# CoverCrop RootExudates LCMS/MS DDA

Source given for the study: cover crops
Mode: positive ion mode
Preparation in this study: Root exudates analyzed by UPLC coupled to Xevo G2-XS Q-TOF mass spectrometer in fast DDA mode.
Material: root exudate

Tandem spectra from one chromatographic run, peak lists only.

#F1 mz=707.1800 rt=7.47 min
strong (>30%): 152.1202 430.1513 449.2308 455.3721 475.0941 618.2745 631.1387 646.3056
medium (5-30%): 258.1424 296.0728 332.1994 391.1192 397.1373 475.1179 557.3181 562.7140 563.4041 628.4119 661.1178 663.3263 670.8105 673.1436

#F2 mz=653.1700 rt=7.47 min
strong (>30%): 439.0969 453.1175 462.3288
medium (5-30%): 145.0225 193.0509 198.2211 201.0745 251.0918 252.1023 265.1136 291.0908 295.1339 355.0688 440.1126 479.1334 499.3426 508.5766 515.2000 558.0255 587.7593 612.1008 626.3533

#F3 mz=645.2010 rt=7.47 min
strong (>30%): 207.0632 265.1055 355.0819 413.1241 471.1746
medium (5-30%): 129.0551 149.0236 157.0481 157.0559 215.0884 247.0980 277.0704 356.0916 414.1290 421.0822 421.1492 453.1506 454.1566 471.1576 483.1489 627.1893 627.2119

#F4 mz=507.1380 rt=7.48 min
strong (>30%): 208.0664 265.1067 305.1038
medium (5-30%): 125.0689 149.0263 207.0595 207.0690 247.0552 266.1131 283.0981 305.1189 309.0958 355.0870 367.0976 382.1709 392.2981 414.1323 449.2068 461.2498 467.1837 472.1642 490.3009

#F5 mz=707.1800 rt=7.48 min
strong (>30%): 210.1216 265.1094 355.3853 378.6933 387.1641 388.1425 429.1215 463.1390 474.2794 485.9765 495.0419 539.3575 547.7444 554.1730 631.1269 643.3453 648.8655 661.3205 663.4028 678.7711 686.2308 691.3572

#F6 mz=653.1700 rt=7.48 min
strong (>30%): 251.0981 439.0983
medium (5-30%): 124.1131 177.1169 201.0706 201.0845 215.0927 215.1039 266.1126 309.0966 362.2801 365.1802 399.3011 465.6556 500.2812 536.3146 559.3035 605.9807 627.3456 630.8473 636.3027 636.3611

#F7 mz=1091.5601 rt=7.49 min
strong (>30%): 177.0435 461.8935 473.2068 488.7473 662.1204 720.2811 725.4196 738.7908 759.1970 875.9656 930.1100 938.4239 940.9604 1008.9066 1010.1266 1011.8733 1013.5319 1036.5959 1057.6034 1064.4631 1065.3861 1068.2935

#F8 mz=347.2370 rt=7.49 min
strong (>30%): 65.0419 80.9959 91.0561 105.0710 124.1260 158.1111 159.1187 165.0299 173.1031 218.1962 255.2114 255.2413 256.1465 256.1715 265.1639 265.2060 266.1872 273.0753 273.2054 329.1709 330.1878 347.2384

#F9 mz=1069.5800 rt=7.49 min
strong (>30%): 423.3600 567.4002
medium (5-30%): 85.0323 256.0883 365.2175 405.3525 421.2185 424.3573 424.3757 549.3910 549.4265 581.3750 583.7384 585.4374 726.4166 731.5058 786.3360 879.3612 1007.2942 1024.2228 1052.4408 1069.5897

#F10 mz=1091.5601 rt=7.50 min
strong (>30%): 1091.5443
weak (<5%): 402.9530 433.1428 510.2244 571.2164 574.9255 621.7131 758.2767 758.9893 834.3831 927.4783 974.9770 993.3953 1017.1799 1033.5082 1038.3490 1040.9270 1045.4447 1046.2115 1053.5483 1057.5846 1069.4850

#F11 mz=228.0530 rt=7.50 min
strong (>30%): 213.0610
medium (5-30%): 186.0845 195.1052 198.0337 212.0544 212.0642 214.0632 226.0740
weak (<5%): 91.0599 95.0842 128.0660 143.0855 172.0324 172.0769 181.0863 185.0462 196.1046

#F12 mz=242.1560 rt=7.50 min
strong (>30%): 171.1038 185.1219 211.0619 226.0826
medium (5-30%): 119.0881 156.0849 169.1120 184.1027 184.1138 186.1009 193.0974 198.1215 198.1410 200.1428 213.1466 213.1572 214.1467 214.1531 224.1491 225.1610 226.0911 242.1586

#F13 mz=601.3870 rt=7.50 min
strong (>30%): 109.0984 127.0816 161.1329 189.1721 191.1846 201.1673 207.0659 215.1792 224.1698 229.1991 307.0328 407.3639 540.2537
medium (5-30%): 81.0719 91.0539 189.1596 203.1774 217.1971 229.1427 243.2159 535.3004 550.8314

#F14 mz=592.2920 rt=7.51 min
strong (>30%): 90.0699 149.0237 149.1001 152.1205 175.1052 177.1217 201.1261 222.1207 244.2023 248.1057 259.2008 265.1618 269.1787 277.2300 279.1364 317.1112 463.2619 520.3008 526.8838 529.3105 547.1245 555.3050

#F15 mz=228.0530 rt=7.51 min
strong (>30%): 213.0613
medium (5-30%): 195.1063 212.0524 214.0638 226.0719
weak (<5%): 79.0577 131.0900 142.0844 169.1018 172.0257 185.0419 186.0836 196.0238 197.0330

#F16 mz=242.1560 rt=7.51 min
strong (>30%): 171.1037 213.1492
medium (5-30%): 69.0703 122.1055 130.0705 161.0465 168.0671 170.0956 171.1130 172.1031 183.1218 184.1143 193.1066 199.1123 200.1401 210.1016 211.0577 224.1385 226.0714 226.0841 228.0766 242.1579

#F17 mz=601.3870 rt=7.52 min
strong (>30%): 114.9493 155.1129 189.1626 190.1632 195.0729 203.1758 263.1292 317.0699 349.1922 358.1688 371.1820 408.3872 439.2308 450.2635 464.1790 481.1242 562.2812 572.7847
medium (5-30%): 139.1139 149.1357 475.9033 555.3099

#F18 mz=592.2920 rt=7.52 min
strong (>30%): 592.2870
medium (5-30%): 149.0230 177.1106 188.1529 209.1146 221.1000 221.1298 221.1456 231.1826 265.1502 266.1403 275.2137 276.2097 325.1726 410.1128 412.7034 419.1904 425.6613 447.2508 487.2706 489.9251 508.2988

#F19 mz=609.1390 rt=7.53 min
strong (>30%): 229.0442 229.0529 265.0992
medium (5-30%): 149.0244 207.0636 207.0755 245.0537 255.0837 265.1152 266.1119 268.1249 272.1755 399.2118 403.0950 461.1394 482.2552 509.2056 519.2758 545.8107 575.1931 592.3417 593.3278

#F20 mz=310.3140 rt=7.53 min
strong (>30%): 71.0879 84.9582 91.0525 93.0821 105.0647 125.1011 148.1267 149.0934 154.0613 161.0141 167.1116 172.0544 193.1238 201.0710 209.1231 237.1293 238.2234 241.0540 266.2000 267.0526 283.1578 292.1554

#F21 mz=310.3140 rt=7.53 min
strong (>30%): 105.0739 111.0503 121.0990 123.0778 137.0963 167.1063 167.1136 191.1423 199.0911 201.8671 207.1214 227.0324 253.1390 265.1720 265.1857 293.1417
medium (5-30%): 93.0633 97.0645 109.1102 163.0371 229.1028 235.1767

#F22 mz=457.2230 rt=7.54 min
strong (>30%): 274.1942
medium (5-30%): 265.1091 275.2011
weak (<5%): 184.0635 207.0759 210.1818 275.1851 276.1921 370.1913

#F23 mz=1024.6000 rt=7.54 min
strong (>30%): 100.1143 144.1249 163.0617 223.0812 313.2176 341.2835 381.3141 427.1316 543.1107 631.1518 757.2769 774.3693 794.2367 847.0441 852.2713 919.9858 965.0561 979.4131 979.4434 985.2018 1008.3582 1011.0132

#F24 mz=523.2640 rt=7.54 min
strong (>30%): 129.0264 182.0300 439.2173 505.3946 523.2620
medium (5-30%): 105.0781 133.0888 149.0261 163.1141 205.1651 211.1221 265.1134 309.1187 346.7573 377.1316 387.1756 396.1357 403.1132 455.2974 478.2130 505.2360 505.2998

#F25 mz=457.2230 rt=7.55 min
strong (>30%): 274.1941
medium (5-30%): 265.1098 351.1406 457.2228
weak (<5%): 137.0950 143.0846 143.1239 179.1155 183.0288 185.1208 189.0637 208.1746 210.1796 249.1053 275.1957 276.1918 278.9418 283.0403 291.1935 351.1542 375.2017 439.2555

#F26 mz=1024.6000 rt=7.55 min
strong (>30%): 1024.5884
medium (5-30%): 979.4741
weak (<5%): 101.1197 207.1681 245.0664 530.1694 596.2377 655.1810 674.4311 825.7862 854.8300 880.2562 895.1443 901.7326 932.2560 980.4496 984.2360 988.5121 990.3591 1006.5303 1007.2260 1021.5759

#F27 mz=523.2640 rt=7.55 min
strong (>30%): 184.0264 247.0567 351.2051 395.4688 399.2072 439.2260 458.2599 459.3242 501.7821 505.2468 518.9428
medium (5-30%): 97.0631 167.1477 173.1035 229.0465 317.0204 323.2299 367.2158 374.2585 403.1718 504.3793 514.2687

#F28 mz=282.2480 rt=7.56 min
strong (>30%): 134.0995 200.2017
medium (5-30%): 79.0527 95.0837 105.0703 133.0978 139.1194 141.0842 167.0909 187.1484 201.2032 208.0955 210.1254 223.1861 225.1642 236.1513 237.1459 238.1553 241.1191 252.1814 253.2020 267.2025

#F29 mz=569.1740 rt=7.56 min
strong (>30%): 355.0845 413.1214 511.1475
medium (5-30%): 144.0830 207.0696 247.0575 247.0905 257.0631 265.1081 297.0431 305.1011 324.1566 339.1699 414.1288 414.1472 467.2096 479.2097 482.1067 485.2113 508.6861 529.3473 530.1516

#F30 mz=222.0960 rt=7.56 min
strong (>30%): 207.0987 207.1075
medium (5-30%): 79.0560 81.0759 91.0515 93.0681 94.0712 95.0863 100.9398 107.0542 134.0662 134.0983 141.0562 164.1052 166.0330 177.0691 187.1490 193.1025 194.0729 205.0724 208.0940 213.9702

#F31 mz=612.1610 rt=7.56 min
strong (>30%): 85.0735 107.0850 187.0287 229.0455 230.0562 231.0576 265.1190 301.0551 359.1629 401.2552 405.1198 407.1698 437.3418 440.2556 444.2586 496.2573 520.1464 527.2233 529.1923 534.5984 544.2873 595.3110

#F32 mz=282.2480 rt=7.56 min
strong (>30%): 200.2033
medium (5-30%): 81.0688 83.0852 91.0556 93.0739 115.0554 135.1011 136.0781 147.0312 182.1920 184.1165 191.1097 194.1029 201.2063 209.1129 210.1289 224.1470 226.1634 238.1582 239.1660 250.0761 268.0886

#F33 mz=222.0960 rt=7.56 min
strong (>30%): 207.0991 207.1089
medium (5-30%): 84.0453 95.0876 95.0958 105.0697 109.0646 118.0772 157.1012 162.0513 167.0668 177.0775 179.0762 191.0748 192.1336 194.1081 203.0341 204.0517 205.0679 205.0809 208.1108 208.1226

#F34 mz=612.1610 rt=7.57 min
strong (>30%): 145.1119 147.1169 149.1385 191.0806 207.0624 208.0713 229.0516 230.0591 231.0533 248.1813 265.1062 305.1098 415.1130 496.7124 497.2790 567.1726 571.1925 572.2668 595.1824 595.8223 604.8004 607.2615

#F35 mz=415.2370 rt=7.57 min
strong (>30%): 333.1094
medium (5-30%): 174.9415 209.1012 301.0768 334.1070 397.2572 398.2625
weak (<5%): 81.0739 149.0576 161.0974 171.1155 219.1030 219.1301 229.1139 231.1061 273.1803 277.1863 302.1015 319.1052 351.1230 357.2608 358.2703

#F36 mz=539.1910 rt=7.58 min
strong (>30%): 265.1091
medium (5-30%): 87.0513 121.0999 145.0706 149.0224 189.0536 207.0578 207.0661 245.1877 261.0839 261.0975 266.1116 275.0580 293.1093 294.1161 301.1119 302.1298 305.1087 409.2007 423.1890 453.1125 499.1989

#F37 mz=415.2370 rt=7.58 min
strong (>30%): 333.1046
medium (5-30%): 114.0945 267.1143 333.1202 334.1079 343.2092 374.1960 397.2513 397.2624 398.2464
weak (<5%): 110.0661 143.0929 153.1372 174.9361 240.1047 251.1426 270.8035 286.0946 291.8384 332.1214 375.1913 375.2162

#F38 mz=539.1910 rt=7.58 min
strong (>30%): 265.1064
medium (5-30%): 149.0245 194.0574 207.0638 247.0698 261.0826 261.0926 266.1126 293.1047 300.0674 301.1168 305.1038 315.1285 453.1115 454.1180 454.1406
weak (<5%): 171.0505 250.1206 326.6599 354.1703 495.3017 498.7255

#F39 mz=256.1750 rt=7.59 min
strong (>30%): 184.1144 198.1288 199.1298 199.1404 213.1586 241.1793
medium (5-30%): 131.0848 171.1049 172.0868 185.1177 185.1277 200.1378 212.1452 213.1430 213.1659 214.1609 227.1632 239.1337 240.1790 241.0985 241.1909 242.1107

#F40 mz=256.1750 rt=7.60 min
strong (>30%): 199.1373
medium (5-30%): 91.0578 141.0649 169.0700 185.1212 198.1311 200.1376 212.1418 213.1386 213.1525 214.1588 238.1664 241.1849 256.1712
weak (<5%): 148.0959 168.0838 170.0615 170.0940 174.0649 226.1579 242.0992 242.1815

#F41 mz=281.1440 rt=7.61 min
strong (>30%): 123.0806 165.0915
medium (5-30%): 119.0877 121.0635 123.0883 134.0958 134.1054 137.0973 137.1057 166.0963 199.0882 221.1542 222.1635 239.1735 266.1824
weak (<5%): 111.0858 120.0892 147.0844 184.0703 202.0488 202.0584 225.1287

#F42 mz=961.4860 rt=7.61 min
strong (>30%): 961.4775
weak (<5%): 489.9800 507.1468 921.3121 926.3678

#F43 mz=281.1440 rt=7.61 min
strong (>30%): 123.0823 165.0900
medium (5-30%): 105.0327 109.0943 124.0883 134.0981 137.0950 165.0999 166.0958 166.1044 193.1669 194.1089 196.1158 202.0463 203.0500 208.1204 211.1370 217.1554 217.9676 221.1503 238.1534 239.1581

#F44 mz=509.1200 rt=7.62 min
strong (>30%): 207.0648 229.0506 265.1002 265.1158 481.0843 490.2361
medium (5-30%): 97.0374 99.0843 161.1325 171.0089 261.0290 263.0929 266.1122 271.0538 273.0380 335.0258 335.0364 407.0775 421.0712 422.2992 481.1128 481.2291

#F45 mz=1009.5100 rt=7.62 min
strong (>30%): 963.4633 963.4934 964.4841 1009.5018
medium (5-30%): 569.3269
weak (<5%): 173.0794 253.2271 389.1427 509.2791 522.4072 523.1253 557.3220 580.9335 584.2175 701.3809 736.7666 748.3718 790.1461 811.3615 817.4654 965.4774 1000.2653

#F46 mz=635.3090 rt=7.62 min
strong (>30%): 114.0122 185.0623 215.0882 256.1580 270.1519 295.1410 414.1375 438.3213 471.0802 490.2366 546.2935 617.2769 617.4019 627.3369
medium (5-30%): 95.0824 283.1534 303.1532 339.1403 348.3683 362.1799 481.0765 629.2744

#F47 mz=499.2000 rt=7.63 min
strong (>30%): 87.0485 175.1518 189.1603 203.1392 204.1300 236.1993 245.1526 257.1986 262.1866 263.0912 275.1896 280.2290 282.1809 293.0831 313.0460 327.1044 353.2005 400.2704 423.3643 429.3018 482.2147 482.2957

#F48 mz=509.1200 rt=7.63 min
strong (>30%): 207.0672 265.1077 481.0873 490.2302
medium (5-30%): 149.0257 198.0295 213.1635 229.0442 229.0578 244.0430 261.0267 263.0955 271.0544 335.0201 335.0338 347.0705 394.1929 395.0593 407.0741 407.0903 457.3100 505.0868

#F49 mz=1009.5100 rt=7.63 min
strong (>30%): 963.4793 964.4866
medium (5-30%): 965.4904
weak (<5%): 360.1393 521.2124 585.1664 590.8954 641.1494 655.3836 682.2708 706.5795 766.3296 785.1757 818.4118 935.9484 975.5196 981.5138 982.4827 987.4319 990.4635 992.3165 1001.4819

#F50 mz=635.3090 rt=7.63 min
strong (>30%): 149.0214 236.0939 256.1242 256.2185 298.1641 318.1148 345.1271 358.1731 383.1897 385.2697 387.2212 405.1140 413.1358 434.1884 450.1320 467.7766 490.7456 579.3016 582.3499 593.2496 599.3072
medium (5-30%): 552.2646

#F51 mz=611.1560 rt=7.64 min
strong (>30%): 265.1070 453.1142
medium (5-30%): 207.0623 207.0722 229.0573 266.1154 347.0842 387.1053 413.1310 423.2007 437.2144 471.1598 471.1827 494.1607 511.1569
weak (<5%): 189.0628 211.0914 229.0487 424.2054 454.1309 472.1958 512.1671

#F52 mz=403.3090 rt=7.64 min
strong (>30%): 98.1104 109.1028 123.1183 133.1037 143.0889 157.0996 158.1102 159.1130 187.1479 189.1676 201.1559 201.1647 207.1004 215.1822 225.1636 229.0498 237.1644 253.2019 279.2065 295.2490 319.2370 347.2765

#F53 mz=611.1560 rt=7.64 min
strong (>30%): 265.1091 423.2005
medium (5-30%): 207.0676 229.0459 266.1140 355.0828 387.1063 424.2115 437.2170 453.1100 453.1252 454.1187 471.1664 511.1537 511.1719
weak (<5%): 189.0619 472.1724 493.1511

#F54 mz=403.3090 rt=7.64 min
strong (>30%): 81.0688 107.0859 133.1022 143.0906 145.1094 149.0233 149.1331 157.1003 159.1243 173.1341 185.1353 187.1559 190.0939 199.1467 201.1642 203.1838 223.1487 251.1896 262.0350 386.2317
medium (5-30%): 191.1864 249.1223

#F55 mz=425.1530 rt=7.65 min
strong (>30%): 351.1409 397.1475
medium (5-30%): 125.0998 135.1178 149.0280 149.1392 163.0779 179.1178 207.0705 223.1434 229.1634 235.2016 240.2374 246.1238 307.1425 307.1665 352.1287 352.1474 365.1505 376.2675 394.1595 406.3078

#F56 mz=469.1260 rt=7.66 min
strong (>30%): 149.0262 311.0548 353.0704
medium (5-30%): 146.0717 149.0199 149.0348 173.1362 189.0552 190.0605 205.0469 207.0675 261.0334 268.1710 270.1986 309.1297 377.1617 392.2246 411.1104 411.3705 428.2263 429.2437 452.3263

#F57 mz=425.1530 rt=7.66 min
strong (>30%): 307.1563 351.1416
medium (5-30%): 110.0395 137.0583 203.1880 210.0916 236.2043 241.2435 243.1838 257.1252 291.1296 307.1420 309.1367 320.1205 336.2215 352.1456 365.1674 372.2988 393.1517 397.1479 406.2110 407.2810

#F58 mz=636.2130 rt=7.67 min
strong (>30%): 413.1224
medium (5-30%): 207.0649 265.1051 355.0762 414.1263
weak (<5%): 121.0317 149.0257 171.0611 171.0694 208.0700 208.0814 337.1828 355.0969 538.1345 543.1404 574.2830 636.2225

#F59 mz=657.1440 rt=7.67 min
strong (>30%): 95.0489 128.0717 207.0658 266.1243 295.1562 301.0687 312.1562 323.1503 377.0482 392.2463 415.2567 453.1850 469.0826 565.2985 581.1032 581.7532 603.2856 617.2462 629.2507 636.7407 639.3948 649.2828

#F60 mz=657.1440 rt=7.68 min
strong (>30%): 121.1047 129.0218 217.1237 260.1276 290.1933 295.1048 313.1596 360.9795 407.0906 409.6773 419.1124 426.1253 478.2764 508.0753 520.6697 525.2973 527.1461 581.1079 582.1042 610.3141 611.2925 640.8254
